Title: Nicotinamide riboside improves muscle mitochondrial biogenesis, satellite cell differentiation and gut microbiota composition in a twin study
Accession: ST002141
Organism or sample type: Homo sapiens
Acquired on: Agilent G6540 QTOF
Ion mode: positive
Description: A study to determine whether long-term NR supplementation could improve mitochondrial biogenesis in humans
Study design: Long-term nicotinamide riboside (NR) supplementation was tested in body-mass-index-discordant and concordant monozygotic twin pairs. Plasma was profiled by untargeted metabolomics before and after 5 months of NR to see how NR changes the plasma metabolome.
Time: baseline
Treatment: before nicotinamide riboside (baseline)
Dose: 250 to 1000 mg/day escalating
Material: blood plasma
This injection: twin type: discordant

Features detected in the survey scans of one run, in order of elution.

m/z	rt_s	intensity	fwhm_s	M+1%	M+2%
571.464	274	4.8e2	6	-	-
391.284	275	1.5e3	35	29	-
333.298	275	5.4e2	11	-	-
484.408	275	4.0e2	7	-	-
644.493	275	7.4e2	13	-	-
193.142	275	7.0e2	26	-	-
425.364	275	6.9e2	19	-	-
222.113	275	6.6e2	13	-	-
170.128	275	4.7e2	8	-	-
195.187	275	4.1e2	15	-	-
185.165	276	5.9e2	9	-	-
435.322	276	4.5e2	6	-	-
708.500	276	4.4e2	18	-	-
398.374	276	4.1e2	6	-	-
109.076	277	5.3e2	14	-	-
145.985	277	4.4e2	12	-	-
408.183	277	3.9e2	4	-	-
336.315	277	9.0e2	15	-	-
212.146	277	8.3e2	7	-	-
311.312	277	5.6e2	4	-	-
145.101	277	5.0e2	4	-	-
130.050	278	8.3e2	3	-	-
227.175	278	7.4e2	6	-	-
497.422	278	6.9e2	8	-	-
168.122	278	9.2e2	4	-	-
208.134	278	7.7e2	6	-	-
180.048	278	7.4e2	5	-	-
213.196	278	7.0e2	10	-	-
358.093	278	5.5e2	6	-	-
210.162	278	5.4e2	4	-	-
394.160	278	4.1e2	4	-	-
672.524	278	3.9e2	7	-	-
158.067	279	1.3e3	14	-	-
382.380	279	1.0e3	5	-	-
226.156	279	7.4e2	4	-	-
142.097	279	7.0e2	8	-	-
391.342	279	5.5e2	18	-	-
322.285	279	5.4e2	13	-	-
136.111	279	5.4e2	2	-	-
242.221	279	5.3e2	6	-	-
203.064	279	4.3e2	4	-	-
453.398	280	5.6e2	5	-	-
241.154	280	5.4e2	7	-	-
383.388	280	4.6e2	4	-	-
351.332	280	4.3e2	4	-	-
702.535	280	3.9e2	11	-	-
224.128	280	1.3e3	20	-	-
80.948	280	8.2e2	7	-	-
199.126	280	5.0e2	4	-	-
223.153	280	4.3e2	4	-	-
413.265	281	8.6e2	2	-	-
584.475	281	6.5e2	6	-	-
1518.705	282	2.1e3	10	-	-
1212.763	282	1.2e3	9	-	-
1144.775	282	1.1e3	9	-	-
1416.727	282	1.1e3	9	-	-
1179.272	282	4.7e2	3	-	-
65.769	282	3.9e2	6	-	-
804.841	283	7.2e2	10	-	-
54.925	283	4.1e2	6	-	-
1315.740	283	6.2e2	3	-	-
160.969	283	6.1e2	4	-	-
1587.199	283	5.8e2	10	-	-
304.101	284	1.9e3	4	17	-
907.825	284	9.3e2	10	-	-
501.374	284	5.6e2	4	-	-
531.383	284	5.3e2	7	-	-
473.346	284	4.0e2	5	-	-
1009.309	285	5.8e2	4	-	-
736.856	285	5.7e2	9	-	-
92.980	285	5.3e2	5	-	-
839.333	285	3.8e2	6	-	-
443.334	285	1.2e3	10	38	-
975.813	285	9.8e2	10	-	-
487.360	285	9.6e2	6	-	-
1451.223	285	7.1e2	6	-	-
1519.210	285	5.5e2	9	-	-
975.311	285	4.3e2	9	-	-
1044.799	285	4.2e2	9	-	-
1553.710	285	3.9e2	9	-	-
65.604	285	3.9e2	6	-	-
1112.782	285	3.8e2	8	-	-
873.334	285	3.8e2	4	-	-
91.980	286	1.2e3	6	-	-
940.815	286	1.2e3	10	-	-
399.307	286	1.1e3	9	-	-
159.968	286	7.5e2	7	-	-
77.070	286	4.7e2	6	-	-
500.904	286	4.5e2	7	-	-
1484.710	286	1.0e3	8	46	-
1145.279	286	7.0e2	9	-	-
429.319	286	6.9e2	9	-	-
413.323	286	6.5e2	9	-	-
1553.192	286	5.4e2	7	-	-
941.316	286	4.8e2	8	-	-
65.608	286	4.7e2	5	-	-
55.076	286	4.5e2	6	-	-
259.151	286	4.1e2	15	-	-
1586.691	287	2.1e3	9	41	-
355.280	287	9.8e2	10	-	-
